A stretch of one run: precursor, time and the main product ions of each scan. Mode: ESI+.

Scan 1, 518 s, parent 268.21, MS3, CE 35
# above 20% of base peak
212.033
# below 5%
252.206

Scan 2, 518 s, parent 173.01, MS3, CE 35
# above 20% of base peak
58.891, 114.963

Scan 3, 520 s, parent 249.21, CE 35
# above 20% of base peak
172.872
# 5-20%
137.100, 158.808, 174.917, 202.954, 231.059
# below 5%
101.034, 221.125

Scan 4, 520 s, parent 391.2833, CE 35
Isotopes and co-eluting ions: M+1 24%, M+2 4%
# above 20% of base peak
149.021, 167.044, 279.091, 280.342, 346.888, 351.384, 380.792
# 5-20%
149.806, 375.014

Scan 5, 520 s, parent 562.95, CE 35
# above 20% of base peak
243.881, 299.987, 516.362, 525.773, 544.854, 545.521, 553.461, 554.450

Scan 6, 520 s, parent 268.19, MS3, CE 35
# above 20% of base peak
212.045
# 5-20%
252.237

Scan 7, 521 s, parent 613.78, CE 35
# above 20% of base peak
512.381, 565.753, 567.248, 595.704, 600.992
# 5-20%
455.191

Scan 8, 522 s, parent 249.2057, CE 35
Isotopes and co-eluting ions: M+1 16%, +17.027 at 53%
# above 20% of base peak
172.859
# 5-20%
100.880, 174.952, 202.907, 221.039, 231.061

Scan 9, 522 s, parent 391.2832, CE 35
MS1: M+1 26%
# above 20% of base peak
149.975, 175.159, 278.818, 280.092, 350.972, 374.333
# 5-20%
221.168, 375.166

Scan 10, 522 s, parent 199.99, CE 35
# above 20% of base peak
158.998
# 5-20%
177.049, 182.103
# below 5%
164.130

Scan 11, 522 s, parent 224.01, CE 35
# above 20% of base peak
183.003, 206.851

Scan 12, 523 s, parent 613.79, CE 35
# above 20% of base peak
251.633, 401.035, 572.534

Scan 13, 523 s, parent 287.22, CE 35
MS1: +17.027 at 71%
# above 20% of base peak
162.830, 173.142, 251.858, 254.129, 269.225, 270.698, 280.759
# 5-20%
147.058, 147.931, 231.966

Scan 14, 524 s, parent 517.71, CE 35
# above 20% of base peak
150.084, 472.224

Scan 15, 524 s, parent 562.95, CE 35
# above 20% of base peak
405.232, 536.760, 540.936, 559.829
# 5-20%
522.042

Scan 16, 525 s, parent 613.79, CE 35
# above 20% of base peak
483.615, 603.279
# 5-20%
533.618

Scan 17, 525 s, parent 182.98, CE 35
# above 20% of base peak
141.835

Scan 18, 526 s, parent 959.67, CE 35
# above 20% of base peak
442.637, 703.256, 860.261

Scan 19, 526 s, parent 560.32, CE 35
# above 20% of base peak
267.293, 466.402, 470.020, 505.924, 513.787, 518.908, 533.708

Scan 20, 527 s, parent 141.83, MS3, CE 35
# above 20% of base peak
97.825
# 5-20%
113.941

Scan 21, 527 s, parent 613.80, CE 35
# above 20% of base peak
448.031, 613.803

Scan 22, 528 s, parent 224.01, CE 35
# above 20% of base peak
183.001, 207.083
# below 5%
181.975, 204.024

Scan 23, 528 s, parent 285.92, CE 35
# above 20% of base peak
251.313, 254.040, 277.292
# 5-20%
146.955, 231.063, 261.103, 265.984, 274.820, 277.960, 280.347

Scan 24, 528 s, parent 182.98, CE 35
# above 20% of base peak
104.927, 123.128, 126.930, 138.895, 155.076, 160.123, 165.036, 173.883
# 5-20%
147.095

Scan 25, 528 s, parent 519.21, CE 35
# above 20% of base peak
224.338, 422.953, 472.983, 500.596

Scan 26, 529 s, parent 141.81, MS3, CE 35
# above 20% of base peak
97.812
# 5-20%
113.940

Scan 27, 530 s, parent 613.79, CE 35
# above 20% of base peak
390.885

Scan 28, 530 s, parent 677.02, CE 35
# above 20% of base peak
630.999, 633.548, 658.408

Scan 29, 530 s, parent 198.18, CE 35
# above 20% of base peak
80.937, 82.898, 95.120, 96.965, 106.884, 111.013, 121.109, 156.811, 162.961, 179.951

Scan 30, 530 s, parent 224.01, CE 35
# above 20% of base peak
182.985, 207.038
# 5-20%
196.983
# below 5%
201.048, 210.118

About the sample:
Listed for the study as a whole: food metagenome, blank sample
Acquired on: LTQ-FT (Thermo Fisher Scientific)
This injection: food: Yogurt; organism: food metagenome
Data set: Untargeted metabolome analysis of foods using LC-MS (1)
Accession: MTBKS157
